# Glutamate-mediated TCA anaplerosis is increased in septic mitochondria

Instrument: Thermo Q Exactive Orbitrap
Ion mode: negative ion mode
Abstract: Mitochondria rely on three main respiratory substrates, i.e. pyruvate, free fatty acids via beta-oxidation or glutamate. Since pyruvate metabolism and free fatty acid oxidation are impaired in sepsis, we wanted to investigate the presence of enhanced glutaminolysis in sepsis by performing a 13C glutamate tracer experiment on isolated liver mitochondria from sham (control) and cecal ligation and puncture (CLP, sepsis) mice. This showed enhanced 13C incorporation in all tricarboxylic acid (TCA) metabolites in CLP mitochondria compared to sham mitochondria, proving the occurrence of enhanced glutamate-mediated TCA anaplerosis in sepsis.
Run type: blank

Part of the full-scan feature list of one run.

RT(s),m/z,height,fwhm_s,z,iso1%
1718,297.048,1.2e6,5,-,-
1718,336.196,1.2e6,8,-,-
1718,263.214,5.5e6,7,1,17
1718,668.486,3.2e6,6,1,36
1718,165.979,2.8e6,6,-,-
1718,113.022,1.6e6,28,-,-
1718,150.093,1.5e6,7,-,-
1718,314.198,1.4e6,18,-,-
1718,399.267,1.2e6,5,1,43
1719,182.155,2.2e6,13,-,-
1719,267.197,2.1e6,7,-,-
1719,665.486,1.7e6,4,-,-
1719,449.265,4.1e6,5,1,22
1719,281.144,1.7e6,6,-,-
1719,682.501,1.4e6,5,1,39
1719,368.259,1.4e6,5,-,-
1719,395.366,1.3e6,13,-,-
1720,140.108,9.0e6,9,1,8
1720,320.224,8.2e6,6,1,24
1720,666.470,3.9e6,5,1,38
1720,339.266,1.8e6,7,-,-
1720,354.229,1.7e6,11,-,-
1720,652.491,1.4e6,6,1,38
1720,359.256,1.3e6,10,-,-
1721,357.313,1.0e7,6,1,22
1721,297.208,3.5e6,6,1,17
1721,399.324,1.9e6,7,-,-
1722,298.203,1.5e7,8,1,17
1722,226.146,1.4e7,39,1,13
1722,283.192,1.1e7,13,1,15
1722,148.053,8.2e6,6,1,9
1722,183.139,6.7e6,13,-,-
1722,356.282,5.4e6,6,1,16
1722,300.219,5.2e6,9,1,18
1722,208.135,4.0e6,9,-,-
1722,367.193,3.9e6,7,1,27
1722,184.171,2.3e6,7,-,-
1722,601.445,2.2e6,5,1,31
1722,293.177,2.1e6,7,-,-
1722,127.077,1.7e6,9,-,-
1722,198.150,1.5e6,8,-,-
1722,334.180,1.5e6,5,-,-
1722,368.301,1.3e6,5,-,-
1722,194.156,1.2e6,15,-,-
1722,264.165,4.7e6,6,1,12
1722,383.293,1.9e6,6,-,-
1722,331.192,1.6e6,5,-,-
1722,320.201,1.6e6,13,-,-
1722,599.429,1.4e6,4,-,-
1723,459.324,1.2e6,6,-,-
1723,367.298,4.0e6,7,-,-
1723,427.319,3.7e6,7,1,26
1723,363.182,2.6e6,5,-,-
1723,330.230,2.6e6,8,-,-
1723,455.387,2.6e6,26,-,-
1723,132.082,1.5e6,7,-,-
1723,463.392,1.5e6,5,-,-
1723,317.079,1.3e6,7,-,-
1724,171.143,2.7e6,7,-,-
1724,382.222,1.6e6,5,-,-
1724,324.219,1.5e6,6,-,-
1725,252.198,1.4e7,7,1,13
1725,358.164,4.3e6,6,1,19
1725,296.188,3.0e6,8,1,17
1725,481.403,2.4e6,14,1,31
1725,281.177,2.1e6,11,-,-
1725,284.224,1.0e7,8,1,17
1725,321.135,1.0e7,6,1,19
1725,371.293,4.7e6,10,1,20
1725,302.177,3.3e6,7,1,22
1725,331.240,3.1e6,6,-,-
1725,465.371,1.3e6,5,-,-
1726,265.130,7.2e6,6,1,11
1726,142.124,6.9e6,13,1,9
1726,277.145,6.9e6,6,1,19
1726,294.172,5.5e6,13,1,15
1726,265.158,2.9e6,6,-,-
1726,456.371,2.7e6,6,1,30
1726,325.152,1.6e6,6,-,-
1726,365.268,3.1e6,27,1,23
1726,257.241,2.7e6,13,-,-
1726,503.415,1.2e6,6,-,-
1727,371.067,2.6e6,6,1,29
1727,335.224,1.4e6,7,-,-
1727,299.235,4.7e6,10,1,20
1727,484.377,3.6e6,6,1,29
1727,402.230,1.9e6,6,-,-
1727,241.193,1.3e6,5,-,-
1728,212.166,1.6e7,10,1,13
1728,141.017,1.4e7,29,1,4
1728,192.140,8.1e6,6,1,12
1728,424.356,6.3e6,34,1,31
1728,239.166,2.4e6,12,-,-
1728,251.133,2.4e6,6,-,-
1728,362.246,2.3e6,21,1,23
1728,255.227,1.7e6,11,-,-
1728,241.107,1.5e6,29,-,-
1728,120.046,1.4e6,6,-,-
1728,445.355,1.2e6,4,-,-
1729,125.097,1.3e7,39,1,9
